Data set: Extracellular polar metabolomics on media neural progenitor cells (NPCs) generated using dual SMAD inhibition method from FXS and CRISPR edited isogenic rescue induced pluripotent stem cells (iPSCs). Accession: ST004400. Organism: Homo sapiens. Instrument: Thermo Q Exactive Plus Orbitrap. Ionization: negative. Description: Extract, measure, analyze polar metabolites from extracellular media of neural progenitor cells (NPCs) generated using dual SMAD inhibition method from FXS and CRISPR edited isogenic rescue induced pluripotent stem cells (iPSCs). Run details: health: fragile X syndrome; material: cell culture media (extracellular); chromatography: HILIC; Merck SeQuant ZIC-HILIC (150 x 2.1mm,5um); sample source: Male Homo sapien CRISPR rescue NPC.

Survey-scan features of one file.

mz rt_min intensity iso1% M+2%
149.045 15.82 3.3e5 - -
116.024 15.82 2.4e5 - -
201.078 15.82 1.9e5 - -
178.061 15.82 1.7e5 - -
134.071 15.82 1.7e5 - -
205.073 15.82 1.5e5 - -
158.035 15.82 1.4e5 - -
176.046 15.82 1.3e5 - -
204.088 15.82 1.2e5 - -
89.013 15.82 1.2e5 - -
135.019 15.82 1.2e5 - -
162.077 15.82 1.1e5 - -
200.093 15.82 1.1e5 - -
211.073 15.82 1.1e5 - -
203.093 15.82 1.1e5 - -
185.046 15.82 1.1e5 - -
164.082 15.82 1.1e5 - -
212.093 15.82 1.0e5 - -
172.051 15.82 1.0e5 - -
165.077 15.82 1.0e5 - -
199.073 15.82 9.7e4 - -
176.082 15.82 9.7e4 - -
104.024 15.82 9.6e4 - -
154.061 15.82 9.6e4 - -
142.040 15.82 8.9e4 - -
84.019 15.82 8.9e4 - -
192.077 15.82 8.9e4 - -
217.073 15.82 8.6e4 - -
182.046 15.82 8.5e4 - -
189.041 15.82 7.7e4 - -
208.061 15.82 7.7e4 - -
153.029 15.82 7.4e4 - -
167.045 15.82 7.3e4 - -
141.029 15.82 7.3e4 - -
105.935 15.84 1.5e5 - -
94.977 15.84 1.0e5 - -
254.884 15.84 8.3e4 - -
193.050 15.89 7.3e4 - -
94.982 15.94 1.1e5 - -
146.054 15.94 8.7e4 - -
